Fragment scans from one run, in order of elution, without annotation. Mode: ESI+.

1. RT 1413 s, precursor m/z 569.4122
67.0621:26 69.0320:36 71.0161:46 81.0070:44 95.0350:66 97.1140:30 109.0831:31 111.1171:33 121.1010:29 123.0400:32 125.1481:10 135.0740:25 137.0410:14 225.2060:56 253.1950:14 254.9600:13 271.3000:63 323.0240:27 337.0260:11 339.1011:18 368.3120:37 369.4030:73 401.1971:51 405.1910:61 407.2620:19 421.0520:11 457.3070:447 487.2150:28 489.2170:28 513.4590:999

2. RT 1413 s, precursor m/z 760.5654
72.9361:14 86.0810:46 87.0610:14 124.9930:17 184.0410:999 185.0741:185 186.1040:185 187.0360:50 223.0660:17 238.9420:12 282.2740:17 285.0031:19 298.9110:50 300.3100:15 355.0370:99 371.0730:14 577.5651:22 701.5211:11

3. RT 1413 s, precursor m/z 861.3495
73.9940:235 81.0550:91 83.0290:31 86.0591:16 93.1211:30 95.0650:119 106.9251:27 109.1331:93 121.0571:34 123.1670:31 135.0290:25 137.1400:15 163.1170:23 184.0560:259 185.0390:98 186.0470:18 243.2670:19 262.3210:17 263.2701:20 265.1641:25 275.0810:20 310.2230:49 313.2531:17 341.3470:19 363.1660:15 470.3650:15 489.8221:18 500.6690:19 525.2810:19 562.1970:15 600.5350:16 601.1470:29 601.5350:999 645.5450:18 674.6730:15 788.4081:37

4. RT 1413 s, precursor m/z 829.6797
71.0580:14 81.0771:12 95.0970:16 97.0951:13 121.0170:11 146.8710:192 184.0830:280 185.0441:21 271.1931:12 340.2600:12 488.2660:11 569.6290:145 624.6060:113 645.5521:127 646.5770:999 647.4570:13 769.5681:18 770.4780:373

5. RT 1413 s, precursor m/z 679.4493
89.1260:29 119.1361:24 133.0631:22 146.9191:36 184.0300:358 185.0900:31 185.7940:16 209.1271:20 284.2561:24 292.3241:23 336.3231:24 377.2290:17 395.1250:15 399.1150:24 435.0101:17 441.2120:20 455.2260:74 508.6710:15 510.9250:46 511.4190:671 513.7100:15 538.4460:29 549.3360:70 554.4850:42 555.2650:42 555.5931:329 556.0641:27 566.7401:33 567.3660:999 577.4731:16 605.1810:28 605.5670:40 619.4400:19 623.4100:842 623.8860:56 661.6270:133

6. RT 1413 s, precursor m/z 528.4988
56.9840:20 70.9160:26 84.0901:14 85.1221:73 86.0130:39 86.9690:13 101.1010:13 102.1411:999 104.0940:358 127.9250:14 150.9630:13 165.1831:13 177.1291:15 183.9801:470 195.0510:17 228.0571:29 228.9480:12 250.0530:13 267.1841:16 283.2760:26 305.2450:20 323.1380:12 345.3130:35 365.3150:12 387.3470:15 399.0661:19 415.9040:12 416.2791:29 439.2510:17 451.4840:13 455.1391:13 457.3161:30 469.3240:17 472.3430:155 475.4841:24 510.4570:142

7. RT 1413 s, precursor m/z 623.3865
66.9970:123 69.0180:42 79.0521:60 81.0851:189 83.0520:72 91.0340:134 93.0300:125 95.0530:190 97.1050:40 105.0760:51 107.0841:54 109.0550:104 117.0660:35 119.0600:99 121.0930:81 123.0770:70 131.0851:44 133.1461:116 135.1380:34 145.0260:30 147.0661:31 149.0580:38 161.0820:47 175.1410:33 184.0260:30 185.0491:35 203.1320:59 263.0940:31 311.3200:31 337.3260:316 339.2250:47 391.2721:46 455.1560:192 511.3220:999 566.9470:35 567.3970:944

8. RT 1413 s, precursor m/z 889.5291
81.0600:24 94.9830:40 102.1141:533 146.8881:252 172.9490:18 175.1251:47 183.7910:18 267.3100:36 311.3291:21 324.3480:17 331.3181:31 339.0821:25 341.1441:28 342.3130:31 428.8190:25 465.2391:33 484.7601:20 524.3540:19 567.4830:62 570.6740:50 595.4670:18 599.5380:131 621.5710:999 622.6570:17 628.5651:23 629.4581:28 629.8361:73 730.9210:21 731.3180:25 743.7621:22 745.6050:669 789.4310:23 796.4950:25 804.5861:911 805.2170:18 831.4761:29

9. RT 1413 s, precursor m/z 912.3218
86.0690:591 104.0320:231 183.8970:230 225.7601:206 236.2911:162 270.9080:140 298.9160:248 319.1870:185 355.8730:167 356.8830:283 381.2040:300 418.1090:161 430.9060:159 441.2190:143 447.9481:321 466.1460:212 468.9380:189 479.9420:444 483.8460:166 492.3560:186 502.2850:207 524.4120:172 546.6951:237 571.9990:194 586.0600:158 592.3740:180 604.4710:203 631.7811:175 652.6330:315 726.7440:200 760.5000:159 796.1390:176 810.3120:999 810.9830:221 852.1190:140 854.6180:189

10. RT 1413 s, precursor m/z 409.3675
54.9150:166 56.9790:197 58.0330:68 60.0130:79 68.9911:118 71.0250:116 81.0511:93 83.0170:192 93.0220:54 94.9260:101 97.0880:188 100.0010:66 101.0850:639 107.0710:55 111.0860:999 112.0231:393 129.0440:289 130.0771:149 136.0150:54 144.0411:87 146.9740:166 199.0780:78 204.2361:86 228.9210:99 229.9991:140 272.1821:114 288.1920:59 338.2410:71 347.3981:77 354.2280:62 354.6830:315 355.2830:65 356.6630:58 368.2380:98 374.4090:75 382.4101:137

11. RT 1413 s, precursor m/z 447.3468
56.9650:362 68.9990:177 71.0541:430 72.9880:282 83.1100:135 85.0030:508 86.0950:172 91.0290:215 97.0850:91 99.0050:340 100.9470:104 109.1060:90 132.9380:145 135.1390:132 142.0720:152 149.0340:999 149.9451:512 164.9901:263 166.0190:245 166.9320:198 168.0270:82 168.9531:141 180.1391:110 181.0470:90 185.0780:118 199.0910:283 223.9411:92 224.8230:89 344.0681:192 359.9380:86 361.0601:421 361.9380:718 362.3980:152 392.1270:111 412.4580:90 430.3951:408

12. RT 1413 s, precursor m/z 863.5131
74.0930:56 81.0480:41 86.0611:177 97.1011:35 100.0090:31 105.0220:24 146.9830:282 169.9810:27 184.1030:72 200.1120:149 201.1161:33 261.1761:26 315.8241:21 339.2680:24 377.3910:21 490.0911:29 520.4841:23 524.3240:24 573.5751:243 595.5220:887 596.1791:21 601.4540:56 602.5050:33 603.6990:121 621.3690:23 622.6171:122 719.5510:638 735.0580:20 746.4990:47 772.3481:48 778.5590:999 779.1551:48 805.6541:31 810.1481:36 817.5650:18 819.3580:21

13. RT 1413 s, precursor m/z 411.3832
56.9761:266 67.0170:221 69.0131:140 71.0321:262 73.9991:255 81.0731:153 83.0700:118 85.0610:239 95.1261:999 96.9840:122 109.0811:132 111.0761:113 113.0460:200 123.1190:182 127.0210:85 130.9830:66 133.1510:78 135.0630:75 141.0430:363 147.0340:92 148.9380:122 159.0681:259 174.9720:183 187.0131:119 189.0650:93 201.2121:107 202.9250:78 211.1381:64 243.1280:95 267.2161:65 281.1310:55 326.9920:286 355.2480:110 355.8390:250 369.2020:174 393.3830:194

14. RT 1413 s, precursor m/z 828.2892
70.9611:12 95.0320:13 146.9111:168 184.0350:87 185.0530:11 337.3190:14 339.3061:17 600.0360:12 623.6110:98 645.5571:999 646.4000:31 769.5350:286

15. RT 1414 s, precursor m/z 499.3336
80.9820:24 95.0040:19 102.1290:11 147.1210:11 161.0951:18 168.9000:11 183.9840:45 184.8560:17 185.9771:13 216.1651:11 284.2100:20 298.1610:12 315.0860:13 331.1090:20 369.2770:16 386.7701:14 387.2520:239 392.3011:14 425.2231:17 426.4510:10 433.3630:10 443.2981:999 443.8660:35 446.3641:12 457.2870:13 463.2131:15 481.3990:19

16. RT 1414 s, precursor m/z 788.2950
69.0591:81 81.0670:169 83.1190:134 84.0360:41 86.0700:63 95.0171:235 96.0830:59 97.1151:159 98.1010:105 109.1150:176 110.1211:103 112.0640:56 114.0400:48 123.1431:93 124.1171:71 125.0540:40 137.1570:50 138.0891:57 140.0770:45 152.1000:89 166.0840:77 167.0880:46 181.0990:40 184.0681:821 185.1380:133 265.2390:45 266.3311:129 267.2140:182 268.2680:113 276.2140:44 292.2580:507 293.2921:999 310.2900:259 311.3510:527 490.0830:208 491.0331:153

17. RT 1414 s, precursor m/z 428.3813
54.8910:17 56.9991:153 58.0691:26 67.0080:18 69.0141:28 71.1021:210 72.0930:53 81.1000:62 82.0360:17 82.9930:19 95.0500:71 97.0960:46 101.0240:57 102.0300:24 111.0340:109 112.0480:36 121.0981:113 122.1430:63 129.0690:50 139.0741:307 140.1360:205 141.1720:21 149.0110:39 150.0321:24 157.0500:37 158.0760:18 159.0330:22 167.1250:21 185.0760:288 186.1120:207 187.0990:21 203.1670:999 204.0990:678 228.9740:27 230.0640:21 298.0360:35

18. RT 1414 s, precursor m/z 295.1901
56.9581:72 72.9761:198 85.0640:11 91.0510:197 95.0680:19 108.9800:18 123.0800:11 137.0531:13 149.0300:11 161.0121:12 175.1211:11 186.1070:22 201.0111:11 211.0880:11 221.1140:24 222.0370:12 225.0251:999 227.0120:138 228.9100:17 249.2720:19 277.2320:10 295.1930:33

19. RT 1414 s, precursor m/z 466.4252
56.9930:29 66.9861:14 69.0300:14 70.9950:16 81.1150:13 83.0430:21 88.0890:13 101.9740:38 109.1101:22 111.0361:15 112.0390:27 126.0120:79 127.0981:29 137.1081:10 144.1460:158 145.0800:94 211.1101:13 311.3080:29 312.3540:62 328.3321:11 329.2870:18 355.3780:15 355.7260:15 368.4320:272 369.4160:999 370.0150:23 411.1910:12 413.3500:15 421.2060:12 449.3641:11

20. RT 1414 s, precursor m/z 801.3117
68.8970:47 83.0500:14 83.9651:20 86.0330:293 95.0000:11 95.9340:12 130.1240:52 154.1751:11 173.1210:20 184.0851:999 185.0640:117 220.0941:13 263.1121:13 265.2750:18 328.2060:11 361.7590:11 381.2650:25 394.9160:147 421.1811:15 441.1530:30 469.9061:21 485.1110:11 503.5800:11 506.3280:12 510.1100:13 540.1091:11 573.1691:11 583.6410:12 601.7160:11 604.5450:20 606.7880:12 618.5151:44 649.7061:21 659.1470:16 711.6230:12 742.6080:34

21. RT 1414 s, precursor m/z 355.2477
56.9720:201 66.9990:37 71.0821:51 72.9510:599 74.9910:29 80.9860:27 84.9580:35 91.1180:623 93.0640:28 95.0580:62 97.0031:50 107.1060:19 109.1020:57 111.1260:29 113.0140:22 119.0500:29 121.0300:25 123.0270:44 127.0971:26 133.0510:28 147.1030:40 149.1110:68 165.0470:27 179.0540:20 187.0350:32 193.1610:28 211.0531:29 215.1660:20 221.0460:42 231.1981:40 239.1450:24 249.1801:187 267.1221:101 268.9781:163 277.2010:50 284.9771:999

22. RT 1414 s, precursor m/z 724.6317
86.0750:65 104.1270:13 125.0170:12 146.9470:19 184.0730:999 185.0201:313 186.0420:113 521.4820:21 542.5120:15 543.1520:21 543.5790:123 667.4750:83

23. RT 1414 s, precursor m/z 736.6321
83.0481:12 86.0830:49 125.0271:21 135.0800:13 184.0600:999 184.9851:21 186.1711:10 273.2160:12 282.2870:50 284.3390:15 401.0750:15 531.6271:10 552.8750:11 553.4830:18 554.7010:24 555.6050:67 556.5760:129 574.4210:10 634.2720:11 658.8960:12 663.1711:11 665.4630:14 677.5880:21 718.9720:10

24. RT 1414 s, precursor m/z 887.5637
81.0991:46 83.0870:55 85.9780:33 93.0190:58 95.0440:81 97.1330:67 100.1050:118 107.0420:76 109.0530:26 121.1030:70 135.0910:31 146.9210:34 163.0550:26 173.0770:43 184.1160:58 261.0540:33 285.0831:44 335.0290:45 341.2890:82 343.0261:24 345.1211:55 348.9550:26 361.2140:82 363.0070:25 363.3430:44 376.0851:24 429.1150:25 441.3090:193 540.0280:26 597.3170:30 619.4210:250 627.5950:999 646.4130:36 743.5551:75 802.4910:180 802.8850:71

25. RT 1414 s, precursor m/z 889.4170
74.8830:20 78.9880:50 81.0960:34 85.0760:53 86.0901:77 93.0980:29 95.0711:65 102.1380:106 105.1011:32 119.0320:29 146.9820:139 148.9680:47 175.1021:42 184.1381:95 225.2600:41 268.0791:21 269.2150:31 299.2260:85 327.3360:353 425.8081:45 567.0760:23 567.6700:20 568.0950:26 568.6151:999 569.2921:41 600.4771:67 613.5460:680 621.7220:32 622.1610:27 622.5281:350 630.5650:25 745.1650:20 746.4700:267 804.5840:32 805.6180:269 872.5261:29

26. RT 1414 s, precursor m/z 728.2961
86.1131:33 103.9940:13 124.9670:12 184.0381:999 184.8020:11 185.1210:110 286.3281:367

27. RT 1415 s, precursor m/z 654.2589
119.0831:85 270.0500:68 283.1190:56 285.0431:53 301.1500:66 339.2440:164 355.1920:81 357.7381:65 393.1471:64 400.8440:49 401.8981:76 427.6910:294 443.1480:95 458.5540:55 469.8571:264 484.8801:116 506.8860:74 511.9081:343 512.3911:91 512.7401:89 515.8900:49 525.2341:359 526.7280:63 527.0441:71 527.5521:127 530.3730:58 542.3970:76 553.9271:999 555.5220:55 581.2111:990 581.6620:146 586.1720:105 636.1480:65 637.3530:904 638.0350:62 638.3510:58

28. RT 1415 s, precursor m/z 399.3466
54.9560:286 57.0040:541 71.0731:483 72.9860:116 83.0020:332 85.0830:382 88.1170:436 95.0550:219 96.9880:149 101.0471:999 102.0451:499 105.0190:148 111.0770:578 129.0441:329 129.9890:118 142.9100:130 147.1180:124 149.0000:164 165.0460:210 193.1780:144 196.9791:120 199.0631:481 200.1391:115 221.1380:182 238.9261:102 239.2910:114 249.0880:415 267.2031:605 277.1141:535 295.3210:136 340.1750:108 344.1570:172 356.9380:390 359.0100:224 372.8170:215 382.3761:231

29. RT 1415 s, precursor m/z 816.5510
86.1230:60 104.0430:19 125.0290:20 146.9551:52 162.8811:19 184.1221:999 185.0760:79 185.9661:35 516.2030:13 536.4040:18 570.3350:12 613.4550:16 634.4740:59 635.5590:279 758.7650:10 759.5800:130 773.5970:12

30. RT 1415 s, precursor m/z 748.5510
71.0930:11 75.0550:11 88.0830:11 97.0841:21 104.1220:18 111.0351:13 124.8280:12 133.0810:13 146.8941:18 184.0981:999 185.1210:77 186.1071:22 266.1740:15 268.1380:13 301.1410:17 313.3070:13 353.3800:14 385.1730:14 478.1660:24 496.4830:105 564.5720:58 565.1151:30 565.5530:96 576.4310:10 600.6070:15 622.4341:19 624.6291:25 659.6360:15 688.5450:12 689.5800:57

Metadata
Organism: Homo sapiens
Acquired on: Orbitrap Eclipse
Study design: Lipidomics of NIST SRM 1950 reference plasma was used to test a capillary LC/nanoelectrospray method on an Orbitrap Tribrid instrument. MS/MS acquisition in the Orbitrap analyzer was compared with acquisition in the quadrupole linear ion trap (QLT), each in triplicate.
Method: MS/MS in quadrupole linear ion trap
Material: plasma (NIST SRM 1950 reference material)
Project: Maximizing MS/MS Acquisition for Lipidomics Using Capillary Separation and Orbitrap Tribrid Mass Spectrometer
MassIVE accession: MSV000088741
